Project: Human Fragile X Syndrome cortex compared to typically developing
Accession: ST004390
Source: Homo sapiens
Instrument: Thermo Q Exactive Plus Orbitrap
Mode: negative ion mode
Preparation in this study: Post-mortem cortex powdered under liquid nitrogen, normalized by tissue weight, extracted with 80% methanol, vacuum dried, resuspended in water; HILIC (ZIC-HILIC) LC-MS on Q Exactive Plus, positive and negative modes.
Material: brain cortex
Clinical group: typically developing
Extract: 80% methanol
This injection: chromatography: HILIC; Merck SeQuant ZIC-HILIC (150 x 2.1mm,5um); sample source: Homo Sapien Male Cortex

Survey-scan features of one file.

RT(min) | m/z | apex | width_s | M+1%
1.18 | 165.077 | 3.4e4 | 16 | -
1.18 | 191.093 | 3.1e4 | 15 | -
1.18 | 110.024 | 3.0e4 | 26 | -
1.20 | 143.107 | 2.3e5 | 7 | -
1.20 | 184.062 | 3.4e4 | 9 | -
1.20 | 228.932 | 3.2e4 | 25 | -
1.20 | 190.073 | 3.2e4 | 22 | -
1.20 | 135.067 | 3.2e4 | 9 | -
1.35 | 88.039 | 3.0e5 | 105 | -
1.35 | 213.089 | 5.6e4 | 6 | -
1.35 | 187.062 | 5.2e4 | 9 | -
1.35 | 160.051 | 4.5e4 | 9 | -
1.35 | 183.067 | 4.1e4 | 15 | -
1.35 | 216.089 | 3.8e4 | 7 | -
1.35 | 210.078 | 3.7e4 | 9 | -
1.35 | 119.024 | 3.7e4 | 10 | -
1.35 | 135.055 | 3.4e4 | 18 | -
1.35 | 212.094 | 3.2e4 | 6 | -
1.37 | 148.043 | 4.8e4 | 10 | -
1.40 | 747.520 | 7.4e4 | 10 | 55
1.40 | 489.278 | 5.8e4 | 6 | 30
1.40 | 887.613 | 5.2e4 | 12 | -
1.40 | 462.258 | 3.6e4 | 9 | -
1.40 | 450.257 | 3.2e4 | 9 | 69
1.40 | 463.266 | 4.7e4 | 10 | 60
1.42 | 883.536 | 2.6e5 | 12 | 61
1.42 | 760.515 | 2.0e5 | 12 | 48
1.42 | 810.529 | 1.8e5 | 12 | 49
1.42 | 661.440 | 1.8e5 | 7 | 47
1.42 | 809.520 | 1.6e5 | 12 | -
1.42 | 861.552 | 1.4e5 | 13 | 50
1.42 | 909.552 | 1.3e5 | 12 | -
1.42 | 833.521 | 1.3e5 | 10 | -
1.42 | 807.504 | 1.1e5 | 12 | 71
1.42 | 812.546 | 9.1e4 | 12 | 49
1.42 | 98.397 | 7.7e4 | 10 | -
1.42 | 804.532 | 7.1e4 | 12 | -
1.42 | 881.521 | 5.6e4 | 12 | 65
1.42 | 911.564 | 4.7e4 | 9 | -
1.42 | 405.769 | 4.2e4 | 10 | 71
1.42 | 123.901 | 4.1e4 | 23 | -
1.42 | 98.508 | 3.8e4 | 9 | -
1.42 | 860.594 | 3.6e4 | 7 | -
1.43 | 392.761 | 2.4e5 | 9 | 47
1.43 | 418.777 | 9.9e4 | 10 | -
1.43 | 404.761 | 6.5e4 | 9 | 46
1.43 | 589.366 | 5.6e4 | 12 | 32
1.43 | 421.227 | 5.2e4 | 13 | 25
1.43 | 449.250 | 3.2e4 | 10 | 46
1.43 | 465.305 | 3.1e4 | 9 | 21
1.45 | 806.548 | 3.5e5 | 12 | 45
1.45 | 838.561 | 2.7e5 | 12 | 48
1.45 | 863.567 | 2.0e5 | 12 | 49
1.45 | 814.562 | 8.1e4 | 12 | -
1.45 | 87.618 | 7.4e4 | 10 | -
1.45 | 816.577 | 5.9e4 | 15 | -
1.45 | 874.610 | 5.2e4 | 10 | -
1.45 | 149.009 | 4.8e4 | 13 | -
1.45 | 913.583 | 4.4e4 | 9 | -
1.45 | 98.738 | 4.2e4 | 9 | -
1.45 | 863.612 | 4.0e4 | 7 | -
1.45 | 406.777 | 3.9e4 | 9 | 56
1.45 | 774.535 | 3.8e4 | 6 | -
1.45 | 415.754 | 3.3e4 | 7 | -
1.45 | 87.729 | 3.3e4 | 7 | -
1.45 | 223.028 | 1.5e5 | 23 | -
1.45 | 379.753 | 9.5e4 | 9 | 49
1.45 | 321.211 | 6.1e4 | 25 | 34
1.45 | 603.381 | 3.9e4 | 10 | 70
1.45 | 656.884 | 3.1e4 | 9 | 42
1.47 | 892.620 | 3.4e5 | 15 | 72
1.47 | 902.642 | 2.6e5 | 12 | 68
1.47 | 878.604 | 2.2e5 | 15 | 51
1.47 | 90.008 | 2.1e5 | 57 | -
1.47 | 131.035 | 2.0e5 | 9 | -
1.47 | 704.922 | 1.9e5 | 12 | 89
1.47 | 918.634 | 1.9e5 | 13 | 54
1.47 | 916.658 | 1.7e5 | 12 | 57
1.47 | 932.652 | 1.6e5 | 16 | 57
1.47 | 239.060 | 1.5e5 | 25 | -
1.47 | 876.626 | 8.9e4 | 13 | 43
1.47 | 886.608 | 8.4e4 | 12 | -
1.47 | 370.279 | 8.2e4 | 15 | -
1.47 | 910.556 | 6.8e4 | 10 | -
1.47 | 561.380 | 6.6e4 | 16 | 37
1.47 | 313.079 | 6.0e4 | 19 | -
1.47 | 822.543 | 5.4e4 | 10 | -
1.47 | 419.279 | 5.1e4 | 10 | 36
1.47 | 134.071 | 4.8e4 | 6 | -
1.47 | 900.626 | 4.2e4 | 9 | -
1.47 | 341.196 | 3.5e4 | 42 | -
1.47 | 834.572 | 3.4e4 | 10 | -
1.47 | 805.536 | 3.2e4 | 10 | -
1.50 | 920.652 | 1.5e5 | 13 | 47
1.50 | 779.443 | 6.7e4 | 7 | -
1.50 | 762.946 | 6.2e4 | 9 | 84
1.50 | 862.609 | 5.6e4 | 15 | -
1.50 | 407.785 | 5.3e4 | 10 | 33
1.50 | 294.652 | 4.4e4 | 16 | -
1.50 | 589.868 | 4.0e4 | 12 | -
